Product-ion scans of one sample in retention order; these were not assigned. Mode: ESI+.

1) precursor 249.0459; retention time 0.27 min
TALL:
129.0033 / 143.0191 / 147.0139 / 189.0245
MEDIUM:
84.9599 / 130.0043 / 148.0150 / 159.0140 / 161.0297 / 190.0260 / 249.0457
SHORT:
101.0084 / 119.0190 / 144.0203 / 155.0190 / 162.0309 / 173.0296 / 177.0244 / 207.0351 / 216.9510 / 224.9327 / 226.9299

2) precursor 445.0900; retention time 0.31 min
TALL:
158.9966 / 177.0072 / 219.0179
MEDIUM:
98.9753 / 144.9809 / 162.9915 / 205.0021 / 265.0230 / 279.0385
SHORT:
116.9859 / 159.9999 / 220.0211 / 223.0124 / 251.0432 / 278.0786 / 279.0746 / 339.0602

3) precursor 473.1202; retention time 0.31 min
TALL:
279.0385 / 297.0488
MEDIUM:
170.9966 / 201.0071 / 219.0178 / 251.0438
SHORT:
98.9754 / 144.9808 / 162.9915 / 189.0070 / 269.0541 / 280.0418

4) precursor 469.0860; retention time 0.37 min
TALL:
351.0602
MEDIUM:
174.9915 / 193.0021 / 201.0070 / 251.0437 / 269.0542 / 352.0638
SHORT:
86.0965 / 97.0285 / 132.1019 / 156.9808 / 217.0021 / 219.0179 / 333.0492

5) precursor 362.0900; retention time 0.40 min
TALL:
136.0619
MEDIUM:
86.0966 / 97.0285
SHORT:
132.1019 / 137.0661

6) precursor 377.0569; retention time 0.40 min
TALL:
259.0297 / 277.0401
MEDIUM:
86.0966 / 132.1020 / 177.0245 / 241.0193 / 260.0316
SHORT:
246.0972 / 278.0420

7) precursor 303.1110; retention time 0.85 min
TALL:
189.0436 / 207.0543
MEDIUM:
171.0330 / 303.1110
SHORT:
72.0811 / 86.0966 / 185.1648 / 190.0468 / 285.1006

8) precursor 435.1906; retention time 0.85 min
TALL:
189.0435 / 207.0542 / 303.1111
MEDIUM:
171.0329 / 285.1005 / 304.1142
SHORT:
149.0233 / 190.0470

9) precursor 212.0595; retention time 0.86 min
TALL:
189.0435 / 207.0542
MEDIUM:
56.9653 / 171.0329
SHORT:
69.0702 / 86.0967 / 190.0471

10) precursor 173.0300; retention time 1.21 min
TALL:
86.0061 / 114.0915 / 122.0193 / 128.0163 / 148.9771 / 150.0144
MEDIUM:
84.9599 / 109.0649 / 127.0756 / 130.9666 / 132.0035 / 132.0117 / 156.1020
SHORT:
69.0703 / 71.0495 / 81.0702 / 85.0648 / 89.9400 / 99.0036 / 104.0531 / 107.9505 / 125.9611 / 126.0916 / 131.9512 / 137.0597 / 146.0602 / 149.9617 / 155.0706

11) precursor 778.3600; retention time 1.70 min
TALL:
260.0894 / 380.1336 / 421.2206
MEDIUM:
138.0548 / 422.2208
SHORT:
87.0156 / 143.0321 / 177.9872 / 381.1342 / 385.2502 / 408.9013 / 426.2194

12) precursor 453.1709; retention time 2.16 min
TALL:
177.0499 / 249.0710
MEDIUM:
250.0743

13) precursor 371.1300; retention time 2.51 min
TALL:
166.0864
MEDIUM:
148.0758 / 167.0899 / 291.1700
SHORT:
273.1599

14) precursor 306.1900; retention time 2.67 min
TALL:
180.1020
MEDIUM:
138.0914 / 166.0864 / 181.1055
SHORT:
95.0856 / 124.0757 / 126.0914 / 245.1649

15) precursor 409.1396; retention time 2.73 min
TALL:
148.0734 / 202.0839 / 327.1678
MEDIUM:
203.0874 / 328.1713
SHORT:
180.1019

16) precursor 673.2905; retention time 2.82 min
TALL:
343.1656 / 344.1732
MEDIUM:
345.1767 / 673.2910
SHORT:
285.1591

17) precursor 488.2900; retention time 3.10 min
TALL:
196.1082
MEDIUM:
178.0978 / 345.1454 / 488.2928
SHORT:
110.0713 / 180.1019 / 184.1083 / 197.1119 / 346.1459

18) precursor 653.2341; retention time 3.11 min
TALL:
333.0629 / 343.1634
MEDIUM:
334.0653 / 344.1671
SHORT:
86.0967 / 180.1024

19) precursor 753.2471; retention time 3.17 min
TALL:
180.1022 / 299.1387
MEDIUM:
168.1022 / 293.1859 / 300.1422 / 461.0688
SHORT:
181.1058 / 305.1853

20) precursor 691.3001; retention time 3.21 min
TALL:
180.1022
MEDIUM:
301.1544 / 399.1226 / 470.2659
SHORT:
181.1056 / 305.1856 / 345.1807 / 381.1122

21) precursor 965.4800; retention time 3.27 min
TALL:
148.0735 / 190.0842 / 202.0841 / 315.1678 / 617.3321
MEDIUM:
281.1627 / 327.1679 / 492.2472 / 618.3358
SHORT:
134.0966 / 158.0943 / 203.0878 / 313.1510 / 316.1722 / 367.1643 / 493.2494

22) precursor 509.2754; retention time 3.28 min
TALL:
144.0809 / 180.1020
MEDIUM:
168.1021 / 217.0974
SHORT:
181.1055 / 293.1857 / 305.1855

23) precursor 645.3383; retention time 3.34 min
TALL:
327.1679 / 341.1575
MEDIUM:
342.1613
SHORT:
180.1017 / 202.0840 / 328.1717

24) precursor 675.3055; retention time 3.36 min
TALL:
180.1021 / 383.1277
MEDIUM:
384.1307
SHORT:
181.1055 / 470.2656

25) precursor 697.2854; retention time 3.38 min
TALL:
405.1096
MEDIUM:
134.0965 / 166.0863 / 180.1019 / 228.0305 / 393.1094 / 406.1126
SHORT:
305.1868 / 361.1209 / 375.0990

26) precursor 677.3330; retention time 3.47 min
TALL:
180.1020
MEDIUM:
126.0914 / 181.1054 / 305.1849 / 329.1834
SHORT:
303.1692 / 324.1082

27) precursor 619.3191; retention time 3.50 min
TALL:
313.1253 / 329.1835
MEDIUM:
314.1286 / 330.1865

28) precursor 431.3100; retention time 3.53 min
TALL:
69.0703 / 81.0701 / 93.0700 / 95.0857 / 99.0806 / 105.0702 / 107.0857 / 109.1013 / 119.0859 / 121.1014 / 131.0853 / 133.1013 / 135.1167 / 145.1013 / 147.1167 / 157.1013 / 159.1168 / 161.1326 / 171.1167 / 211.1486 / 240.1055 / 253.1952 / 271.2046 / 317.2480 / 355.2628 / 395.2980 / 413.3091 / 414.2299

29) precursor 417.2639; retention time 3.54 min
TALL:
81.0701 / 93.0701 / 95.0856 / 105.0701 / 107.0855 / 109.1011 / 119.0856 / 121.1011 / 133.1015 / 135.0804 / 145.1014 / 147.1171 / 159.1168 / 253.1952 / 273.1486 / 292.1182 / 353.2490 / 363.2327 / 381.2430 / 382.2452 / 399.2556
MEDIUM:
85.0650 / 157.1013 / 185.1330 / 193.1223 / 197.1328 / 381.2031 / 400.2572

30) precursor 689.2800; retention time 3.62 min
TALL:
180.1019 / 299.1385
MEDIUM:
300.1417
SHORT:
181.1055 / 305.1855 / 397.1066

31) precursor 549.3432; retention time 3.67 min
TALL:
299.1750 / 300.1825
MEDIUM:
301.1862 / 425.2672 / 549.3430
SHORT:
424.2594

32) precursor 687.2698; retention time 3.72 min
TALL:
180.1020 / 315.1334
MEDIUM:
168.1020 / 316.1371
SHORT:
181.1054 / 293.1856 / 305.1855

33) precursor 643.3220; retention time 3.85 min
TALL:
180.1021
MEDIUM:
126.0914 / 150.0914 / 181.1058 / 275.1754 / 303.1697 / 351.2285 / 375.1366 / 500.2222
SHORT:
83.0857 / 164.0533 / 166.0688 / 168.0478 / 206.0817 / 210.0585 / 233.1650 / 304.1732 / 305.1852 / 335.1420 / 501.2238

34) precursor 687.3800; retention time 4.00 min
TALL:
355.1736
MEDIUM:
337.1777 / 356.1796
SHORT:
180.1019 / 338.1803

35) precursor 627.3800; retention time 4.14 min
TALL:
180.1020 / 192.1020 / 210.1127 / 335.1965
MEDIUM:
150.0914
SHORT:
126.0914 / 193.1055 / 211.1166 / 317.1857 / 336.1992

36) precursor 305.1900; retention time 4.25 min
TALL:
180.1020 / 214.1114 / 223.1169 / 232.1221 / 241.1274
MEDIUM:
205.1060 / 253.1369
SHORT:
56.9653 / 85.0650 / 95.0855 / 113.0600 / 126.0914 / 181.1054 / 224.1204 / 233.1257 / 244.1313 / 250.1329 / 262.1423

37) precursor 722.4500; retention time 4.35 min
TALL:
180.1020 / 430.2706
MEDIUM:
168.1020 / 305.1854
SHORT:
166.0863 / 181.1057 / 287.1754 / 288.1559 / 306.1888 / 431.2740

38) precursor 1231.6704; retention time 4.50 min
TALL:
349.1437
MEDIUM:
224.0595 / 331.1322 / 350.1468 / 367.1542 / 510.2276
SHORT:
385.1435 / 456.2169 / 635.3121

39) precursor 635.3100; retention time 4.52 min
TALL:
331.1387 / 349.1439
MEDIUM:
180.1018 / 224.0598 / 343.1416 / 350.1469 / 367.1546 / 456.2177 / 510.2280 / 635.3181
SHORT:
164.0474 / 206.0489 / 218.0583 / 242.0698 / 254.0700 / 332.1420 / 361.1422 / 368.1588 / 385.1442 / 462.3233 / 463.3228 / 511.2333

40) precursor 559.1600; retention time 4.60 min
TALL:
171.1380 / 559.1637
MEDIUM:
89.0598 / 172.1413
SHORT:
133.0860 / 329.0840

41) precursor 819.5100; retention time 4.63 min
TALL:
429.2310 / 447.2421
MEDIUM:
448.2455
SHORT:
355.2642 / 413.2653 / 430.2356

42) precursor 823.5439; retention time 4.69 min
TALL:
413.2361 / 431.2421 / 449.2576
MEDIUM:
395.2266 / 414.2360 / 432.2522 / 467.2668
SHORT:
95.0859 / 124.0863 / 171.1381 / 180.1020 / 357.2778 / 395.2946 / 435.2482 / 448.2452 / 450.2593 / 823.5371

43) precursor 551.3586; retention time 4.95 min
TALL:
136.1121 / 180.1019 / 259.1803
SHORT:
69.0702 / 124.0757 / 181.1054 / 260.1835 / 305.1854

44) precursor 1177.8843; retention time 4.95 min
TALL:
357.2791
MEDIUM:
339.2685 / 358.2824
SHORT:
135.1168 / 161.1326 / 175.1482 / 195.1380 / 215.1796 / 221.1538 / 243.2107 / 321.2575 / 375.2894

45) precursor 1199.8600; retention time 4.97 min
TALL:
415.2820
MEDIUM:
413.2665 / 416.2853
SHORT:
414.2697

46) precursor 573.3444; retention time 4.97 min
TALL:
202.0839 / 315.1674 / 327.1678
MEDIUM:
146.0577 / 148.0734 / 573.3402
SHORT:
203.0873 / 281.1620 / 316.1711 / 328.1713

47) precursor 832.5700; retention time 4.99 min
TALL:
299.2575 / 300.2607
MEDIUM:
62.0605 / 422.2664 / 440.2774 / 441.2811
SHORT:
155.0104 / 268.2633 / 379.2260 / 413.2662 / 423.2687

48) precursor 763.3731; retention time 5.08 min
TALL:
69.0703 / 97.0649 / 115.0754 / 169.0861
MEDIUM:
187.0966 / 241.1071 / 259.1176 / 283.1537
SHORT:
70.0736 / 145.0496 / 331.1388 / 355.1759 / 373.1860

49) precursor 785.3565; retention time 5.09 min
TALL:
69.0703 / 115.0755 / 413.1810 / 785.3595
MEDIUM:
97.0649 / 299.1094 / 299.2565 / 323.1466 / 341.1573 / 395.1676
SHORT:
55.0832 / 70.9774 / 180.1027 / 196.2096 / 227.0909 / 337.1787 / 371.1328 / 471.3066

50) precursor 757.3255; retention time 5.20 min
TALL:
69.0703 / 413.1785 / 757.3260
MEDIUM:
97.0648 / 299.1103 / 341.1582 / 371.1312 / 481.2038 / 485.2002 / 557.2198
SHORT:
55.0183 / 70.0735 / 115.0754 / 129.0907 / 169.0857 / 227.0895 / 281.1005 / 295.1132 / 367.1359 / 395.1693 / 409.1847 / 414.1812 / 443.1521 / 486.2052 / 553.2276

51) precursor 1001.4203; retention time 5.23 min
TALL:
69.0703 / 97.0650 / 299.1099
MEDIUM:
115.0755 / 169.0862 / 281.0997 / 353.1207 / 371.1304 / 395.1674 / 413.1803 / 443.1537 / 485.1993 / 557.2215
SHORT:
70.0736 / 98.0683 / 165.1131 / 211.1313 / 227.0900 / 241.1068 / 300.1117 / 323.1478 / 341.1578 / 539.2128 / 543.8975 / 931.2040

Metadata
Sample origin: Rattus norvegicus
Mass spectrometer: Q Exactive
Preparation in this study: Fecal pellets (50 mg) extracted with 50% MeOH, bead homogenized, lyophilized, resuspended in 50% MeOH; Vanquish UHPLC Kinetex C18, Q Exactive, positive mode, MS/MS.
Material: feces
Data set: ONR RatStudy
